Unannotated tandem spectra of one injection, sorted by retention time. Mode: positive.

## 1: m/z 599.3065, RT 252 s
strong (>30%): 599.3074
medium (5-30%): 597.2321
weak (<5%): 581.3044 435.0698 411.1695 385.1233 247.0109

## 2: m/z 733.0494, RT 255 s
strong (>30%): 644.0090 622.0260 377.0151 131.0015
medium (5-30%): 623.0201 602.0270 582.3877 298.2017 149.0107

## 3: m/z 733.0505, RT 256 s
strong (>30%): 644.0107 622.0338 377.0158 131.0009
medium (5-30%): 645.0105 623.0242 602.0222 298.1980 149.0114 115.0367

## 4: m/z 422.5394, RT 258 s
strong (>30%): 149.0127 131.0013
medium (5-30%): 393.9713 353.9576 351.9584 125.9937 112.9904 98.9767

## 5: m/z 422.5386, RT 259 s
strong (>30%): 131.0016
medium (5-30%): 365.1060 331.9658 329.9558 149.0123 112.9901 98.9781

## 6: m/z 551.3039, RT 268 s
strong (>30%): 551.3044
medium (5-30%): 549.2856

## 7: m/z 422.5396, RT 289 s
strong (>30%): 149.0126 131.0015
medium (5-30%): 413.9804 393.9723 331.9545 309.9561 290.0115 135.0007 112.9897 100.9902 98.9752 82.9800

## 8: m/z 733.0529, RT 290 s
strong (>30%): 707.3594 689.3611 673.3919 644.0134 622.0325 131.0026
medium (5-30%): 731.3456 708.3707 674.3903 659.3476 649.3765 645.0198 623.3423 623.0400 602.0259 563.3251 546.3130 545.3026 529.3088 527.3011 377.0143 219.0185 115.0352

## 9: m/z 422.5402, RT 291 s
strong (>30%): 149.0113 131.0015
medium (5-30%): 415.9699 393.9772 331.9545 300.9922 295.1230 289.9417 206.9688 167.0233 112.9905 100.9897 98.9744

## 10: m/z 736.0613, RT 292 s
strong (>30%): 644.0110 622.0286 377.0164 131.0016
medium (5-30%): 645.0162 623.0419 602.0288 149.0111 132.0066 115.0380 112.9926

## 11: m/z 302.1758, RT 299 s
strong (>30%): 302.1750 270.1476 216.1018
medium (5-30%): 271.1523 225.1266 217.1079 173.0581 131.0009 119.0864
weak (<5%): 147.0810

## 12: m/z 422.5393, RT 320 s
strong (>30%): 131.0011
medium (5-30%): 416.9742 331.9549 329.9664 248.9779 149.0104 132.0033 112.9902 100.9897 98.9751

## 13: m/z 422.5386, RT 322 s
strong (>30%): 149.0115 131.0016
medium (5-30%): 415.9882 393.9777 290.9300 132.0072 119.0022 112.9909 100.9912 98.9757

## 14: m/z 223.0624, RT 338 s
strong (>30%): 209.0119 207.0324 191.0015
medium (5-30%): 211.0073 210.0120 208.0326 192.9974 192.0027 131.0024 112.9880

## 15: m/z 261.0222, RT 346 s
strong (>30%): 149.0124 131.0017
medium (5-30%): 167.0231 166.9788 112.9912 98.9750
weak (<5%): 223.0456 187.0284 184.9892 168.9751 100.9914 82.9808

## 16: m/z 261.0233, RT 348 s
strong (>30%): 149.0106 131.0014
medium (5-30%): 166.9771 112.9903 98.9759
weak (<5%): 223.0512 134.9961 132.0046 116.9861 100.9903 86.9775 82.9814

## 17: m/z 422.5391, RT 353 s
strong (>30%): 131.0010 98.9764
medium (5-30%): 393.9676 276.9826 149.0119

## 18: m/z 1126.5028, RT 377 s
strong (>30%): 556.3007 337.2731
medium (5-30%): 1126.5034 604.3227 586.3165 557.3053 478.2987 430.1135 338.2784 268.0602 250.0491 220.0368 152.0709
weak (<5%): 640.3402 466.1302 286.0664

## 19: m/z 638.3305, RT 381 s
strong (>30%): 335.2566
medium (5-30%): 337.2664 336.2639 286.0674 220.0387 188.0889
weak (<5%): 304.0826 286.9923 179.1090 134.0607 133.1039 119.0827 93.0780 85.0290

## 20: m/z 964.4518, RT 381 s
strong (>30%): 337.2738 220.0371
medium (5-30%): 964.4459 604.3287 557.3109 556.3008 338.2773 268.0547
weak (<5%): 929.4233 628.1746 622.3323 610.1814 592.1688 586.3127 538.3062 478.2871 448.1293 339.2783 286.0667 251.0518 250.0469 152.0717

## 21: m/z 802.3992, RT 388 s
strong (>30%): 337.2739 220.0369
medium (5-30%): 556.3026 338.2771 250.0466
weak (<5%): 802.4002 784.3891 766.3753 604.3231 587.3209 586.3160 557.3072 478.2881 466.1334 448.1210 437.1925 430.1100 350.1447 339.2799 304.0775 294.0724 286.0678 268.0573 221.0425 184.0735 152.0691 95.0853

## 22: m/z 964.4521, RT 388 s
strong (>30%): 557.3094 556.3033 337.2747
medium (5-30%): 964.4485 784.3801 604.3234 586.3155 558.3040 539.2899 538.2914 478.2881 338.2787 220.0356 170.0838 152.0701
weak (<5%): 947.4559 946.4333 928.4311 846.3694 802.3997 767.3769 766.3809 640.3484 623.3489 622.3296 605.3592 605.3254 587.3294 568.3071 512.1991 460.2819 339.2831 188.0903 140.0687

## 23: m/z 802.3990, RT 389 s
strong (>30%): 337.2747
medium (5-30%): 556.3051 338.2750 220.0362
weak (<5%): 785.3917 766.3724 586.3206 557.3095 466.1300 437.1914 430.1117 339.2788 268.0564 250.0459 221.0382 184.0754 154.0242 153.0768

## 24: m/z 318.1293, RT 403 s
strong (>30%): 210.9677 154.9425 136.9314
medium (5-30%): 298.9843 255.0327 237.0320 228.9769 219.0185 192.9567 172.9478 118.9220 109.1003 95.0837 93.0690
weak (<5%): 285.0562 147.1207

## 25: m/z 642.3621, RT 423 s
strong (>30%): 558.3188 339.2892 188.0914
medium (5-30%): 606.3409 559.3234 540.3090 489.1399 463.2217 340.2921 294.0700 286.9912 220.0368 206.1015 152.0713 140.0714 122.0593
weak (<5%): 624.3463 588.3270 571.3157 560.3275 541.3181 492.1508 491.1369 473.1950 464.2194 455.1827 341.2899 324.0858 286.0599 276.0660 250.0438 189.0956 184.0746 170.0800 106.0648 71.0859

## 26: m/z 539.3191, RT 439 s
strong (>30%): 539.3217
medium (5-30%): 537.3435 501.1900
weak (<5%): 164.9285 131.0011

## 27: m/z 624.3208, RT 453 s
strong (>30%): 622.0286
medium (5-30%): 540.0061
weak (<5%): 558.0155 541.0073 477.9890 475.9944 455.9877 415.9745 413.9772 393.9711 331.9545

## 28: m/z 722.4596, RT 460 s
strong (>30%): 184.0736
medium (5-30%): 688.4493 467.3851
weak (<5%): 689.4416

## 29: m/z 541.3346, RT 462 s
strong (>30%): 541.3351 487.2806
medium (5-30%): 503.2134 341.3033 220.9471 104.1084 86.0983
weak (<5%): 146.9849

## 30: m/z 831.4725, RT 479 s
strong (>30%): 831.4741 184.0741
medium (5-30%): 829.0417 531.4066 313.2740 188.0886
weak (<5%): 659.3660

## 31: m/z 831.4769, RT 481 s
strong (>30%): 831.4688 184.0740
medium (5-30%): 531.4023
weak (<5%): 659.3631 313.2693 286.9944 188.0904

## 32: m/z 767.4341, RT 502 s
strong (>30%): 508.4071 507.4040
medium (5-30%): 625.5212 509.4092 239.2390 195.1368 184.0736 149.1330
weak (<5%): 707.5045 671.4698 635.4678 269.1801 97.0659

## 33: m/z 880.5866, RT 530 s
strong (>30%): 578.5182 577.5225
medium (5-30%): 880.5925 796.5537 767.5887 760.4931 603.5568 601.5162 579.5240 575.5035 304.0802 283.0189 239.2345 184.0753 170.0838

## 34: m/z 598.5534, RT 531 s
strong (>30%): 598.5512 200.1646
medium (5-30%): 201.1649
weak (<5%): 595.2891

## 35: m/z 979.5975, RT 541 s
strong (>30%): 979.5956
medium (5-30%): 683.3574 575.5072 306.2799
weak (<5%): 786.5063 760.4794 699.3603 599.5021 576.4960 339.2954 337.2759 308.2888 282.2780 184.0721

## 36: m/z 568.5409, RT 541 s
strong (>30%): 568.5433 170.1536
medium (5-30%): 566.6208 551.5205 311.3047 310.3078 282.2777 171.1593
weak (<5%): 284.2911

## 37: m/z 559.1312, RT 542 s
strong (>30%): 559.1312
medium (5-30%): 357.0680
weak (<5%): 557.3638 358.0704 356.0686 355.0629 301.0569 299.0633 287.0136 285.0113 283.0459 268.9969 267.9973 267.0057 225.0631 224.0640 223.0655 207.0285 73.0477

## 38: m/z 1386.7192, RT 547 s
strong (>30%): 598.4916 597.4885
medium (5-30%): 1386.7175 864.5406 846.5273 817.5190 816.5212 790.2345 599.4941 250.0479 220.0373
weak (<5%): 1224.6583 1063.6133 1062.6188 1045.6061 900.5668 882.5519 866.5410 865.5392 847.5329 818.5266 791.2313 739.5043 738.5115 674.2556 628.1910 600.5069 466.1305 448.1267 304.0824 286.0704 268.0566 221.0408 188.0929 170.0795 152.0698

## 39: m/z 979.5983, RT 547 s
strong (>30%): 979.5968
medium (5-30%): 786.5001 575.4993 306.2797
weak (<5%): 760.4880 683.3579 635.5364 339.2859 308.2974 307.2785

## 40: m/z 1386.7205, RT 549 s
strong (>30%): 598.4886 597.4885
medium (5-30%): 1386.7180 846.5173 817.5228 816.5192 599.4883 250.0486 220.0373
weak (<5%): 1368.7142 1208.6516 1063.6238 882.5538 864.5485 848.5403 847.5276 790.2364 772.2156 760.4889 738.5041 575.5172 466.1396 430.1104 304.0827 268.0566 263.2387 221.0408 170.0797 152.0696

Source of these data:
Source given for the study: food metagenome
Acquired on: maXis
Preparation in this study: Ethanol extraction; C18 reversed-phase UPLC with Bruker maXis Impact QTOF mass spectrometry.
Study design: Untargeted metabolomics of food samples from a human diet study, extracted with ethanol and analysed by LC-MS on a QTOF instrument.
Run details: material: food; method: C18 RP-UPLC, Bruker maXis Impact QTOF; extract: ethanol
Study: ONR - Human Diet - QTOF
Keywords: food
